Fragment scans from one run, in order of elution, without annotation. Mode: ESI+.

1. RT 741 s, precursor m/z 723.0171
#mass	rel_int
723.0173	100.0
685.4456	29.8
721.5145	22.7
686.4467	7.5
719.4918	7.4
720.1631	6.1
720.5084	5.4
719.8294	4.7
720.8298	3.8
551.3468	3.4
157.1048	3.4
720.5677	2.6
720.4299	2.5

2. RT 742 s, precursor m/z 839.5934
#mass	rel_int
839.5897	100.0
837.6451	12.4
837.2441	9.1
837.5916	6.9
784.4899	4.3

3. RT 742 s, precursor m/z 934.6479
#mass	rel_int
934.6522	100.0
763.5196	9.5
931.7085	7.1
762.5157	6.8
932.1700	6.7
784.5002	5.4
932.7254	4.9
930.6315	4.3
761.4172	4.1

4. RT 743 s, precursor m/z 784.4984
#mass	rel_int
784.5000	100.0
782.5548	28.8
184.0761	18.0
439.2263	13.8
504.2513	10.8
781.0584	8.7
781.5649	8.6
325.2146	7.2
725.4974	6.3
167.9805	4.7
782.8616	4.5
185.9938	4.1
780.5510	4.0
326.2154	3.4
226.0217	3.3

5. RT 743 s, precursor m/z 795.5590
#mass	rel_int
795.5632	100.0
793.6069	28.0
513.3602	6.6
173.9929	6.1
793.4949	5.3
600.5201	4.1
791.7906	4.1
792.0474	3.8
793.2175	3.7
792.2764	3.5

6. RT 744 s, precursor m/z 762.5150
#mass	rel_int
164.0110	100.0
621.4949	79.8
762.5157	79.1
599.5135	59.0
719.4723	36.4
120.9685	34.4
622.4974	32.4
600.5162	21.3
720.4800	17.9
759.5235	12.9
760.5398	10.7
439.2327	10.6
457.2392	8.9
101.0740	8.7
759.1971	7.6
146.0019	7.1
263.2422	6.3
601.5188	5.3

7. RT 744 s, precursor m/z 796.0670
#mass	rel_int
796.0646	100.0
793.6055	32.4
173.9886	4.0
513.3650	3.3
195.0993	2.9
792.5491	2.8
793.5155	2.7
758.7611	2.5

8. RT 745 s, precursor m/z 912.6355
#mass	rel_int
912.6354	100.0
910.9597	12.2
910.6342	5.3
157.1220	3.6
784.4855	3.3

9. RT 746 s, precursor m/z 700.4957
#mass	rel_int
700.5004	100.0
309.2836	4.7
311.3006	4.7

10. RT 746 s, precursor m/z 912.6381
#mass	rel_int
912.6370	100.0
910.9598	6.4
784.4937	3.6
309.2811	3.0
910.6309	3.0

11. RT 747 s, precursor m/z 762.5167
#mass	rel_int
164.0109	100.0
621.4937	92.5
762.5154	83.7
120.9678	50.6
599.5121	49.3
719.4708	48.2
622.4987	44.7
760.5374	24.7
720.4713	22.5
600.5153	20.1
101.0728	12.2
759.5250	11.2
263.2415	9.7
439.2274	9.4
759.1935	8.8
623.5082	7.3
758.8549	7.2
145.9998	7.0

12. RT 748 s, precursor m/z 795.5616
#mass	rel_int
795.5613	100.0
793.6057	31.4
513.3608	5.0
173.9926	3.5
216.0041	3.2
791.7765	3.0
631.5045	1.8
621.4963	1.6
792.7889	1.6
792.2851	1.5
491.3742	1.4
514.3609	1.3

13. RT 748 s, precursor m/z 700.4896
#mass	rel_int
700.4949	100.0
631.4996	7.3

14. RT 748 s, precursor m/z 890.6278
#mass	rel_int
890.6259	100.0
889.1189	3.1
888.1422	3.0
157.1235	2.6
888.6445	2.2

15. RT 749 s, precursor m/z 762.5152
#mass	rel_int
164.0106	100.0
621.4924	95.3
762.5130	84.4
599.5134	67.4
120.9674	52.0
719.4730	48.2
622.5004	39.2
760.5406	35.7
600.5146	28.0
439.2294	18.2
720.4686	17.9
759.5336	17.9
623.4863	9.1
101.0743	8.7
759.8563	8.0
759.0402	6.9
182.0223	6.7
457.2382	6.6

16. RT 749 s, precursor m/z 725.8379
#mass	rel_int
725.8406	100.0
685.4453	25.9
686.4417	14.3
723.5210	11.5
724.0206	8.6
722.4988	5.1
722.2374	5.0
723.0126	4.4
723.6335	3.1
711.2302	1.9
722.7388	1.8

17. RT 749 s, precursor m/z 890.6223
#mass	rel_int
890.6259	100.0
309.2795	3.0
157.1295	2.2
888.1380	2.1
365.1218	1.8

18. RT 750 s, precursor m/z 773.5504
#mass	rel_int
773.5475	100.0
769.7568	10.2
770.0156	6.8
770.2657	6.7
770.5286	5.6
184.0737	4.3
605.4846	3.6
725.8472	2.8
726.1801	2.6

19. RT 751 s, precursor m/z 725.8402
#mass	rel_int
725.8381	100.0
685.4430	31.3
686.4464	10.7
722.7375	4.2
723.5056	3.2
722.5060	3.2
687.4476	2.5
723.0004	2.3
724.0354	2.1
237.9875	2.1
591.4939	1.7

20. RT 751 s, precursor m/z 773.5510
#mass	rel_int
773.5497	100.0
769.7698	5.6
770.2670	4.9
770.0161	4.6
770.5157	4.3
184.0796	2.4
769.8661	2.3
770.2090	1.9

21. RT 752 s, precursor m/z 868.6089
#mass	rel_int
868.6080	100.0
593.2847	48.7
592.2739	13.0
594.2867	12.4
866.9258	8.5
533.2633	7.0
784.4908	4.3
866.6804	3.5
595.2847	3.3
866.6110	2.4
534.2598	2.4
785.4993	2.4

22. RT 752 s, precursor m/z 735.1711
#mass	rel_int
735.1696	100.0
599.5085	30.4
639.5065	5.5
733.4551	5.4
733.5707	5.1
732.5209	3.7
733.2349	3.6
733.5256	3.4

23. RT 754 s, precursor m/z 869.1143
#mass	rel_int
869.1106	100.0
593.2817	66.6
594.2873	20.3
592.2726	19.7
867.5943	13.4
867.2623	11.1
866.9250	7.7
533.2568	5.8
784.4943	3.4
785.5045	2.3
534.2621	2.2
595.2927	2.1
866.6403	1.8
309.2847	1.7
867.1200	1.5

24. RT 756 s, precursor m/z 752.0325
#mass	rel_int
752.0345	100.0
617.5189	30.4
749.5121	20.9
750.5219	14.4
618.5190	10.6
748.5125	10.4
749.8492	9.6
749.0020	9.3
749.1747	7.3
749.6138	6.7
683.5288	5.5
725.8326	4.7
750.1703	4.7
748.8425	4.6

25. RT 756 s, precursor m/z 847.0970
#mass	rel_int
847.0968	100.0
784.4922	9.5
215.9991	4.0
309.2828	3.4
785.4977	3.3
173.9919	2.8
845.1124	2.4
789.2078	2.4

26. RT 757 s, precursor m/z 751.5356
#mass	rel_int
751.5318	100.0
748.0027	11.4
748.2512	8.3
684.5322	8.2
617.5181	7.8
726.1716	7.6
683.5346	7.0
748.5070	5.0
618.5201	4.5
725.8370	4.4
747.7478	3.9
749.5955	3.2
749.1745	3.2
749.5035	2.9
749.0013	2.5

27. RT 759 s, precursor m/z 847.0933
#mass	rel_int
847.0952	100.0
784.5002	7.3
683.5211	3.0
844.6127	2.3
309.2852	2.2
845.5803	2.2
643.5336	2.1
785.5065	2.0
845.3925	1.7

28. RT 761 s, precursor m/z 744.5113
#mass	rel_int
744.5104	100.0
600.5116	30.6
601.5167	10.3
741.5216	5.9
599.5120	5.1
338.2806	2.9
263.2383	2.9
741.4324	2.5
725.5078	2.1

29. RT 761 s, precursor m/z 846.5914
#mass	rel_int
846.5925	100.0
784.4892	4.9
643.5386	4.2
309.2824	4.0
158.9662	3.1
785.4922	3.1
683.5306	3.0
226.9555	2.4
237.9794	2.3

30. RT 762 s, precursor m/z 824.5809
#mass	rel_int
824.5809	100.0
822.8992	8.6
822.5572	5.6
822.2248	4.9

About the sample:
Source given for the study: food metagenome
MS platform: maXis
Preparation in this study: Standard global foodomics ethanol extraction; C18 reversed-phase UHPLC; Bruker maXis Impact QTOF, positive polarity LC-MS/MS.
This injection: method: C18 RP-UHPLC, positive mode, Bruker maXis Impact; beverage category: complex; material: strawberry protein shake; extract: ethanol extraction
Title: GFOP beverage
MassIVE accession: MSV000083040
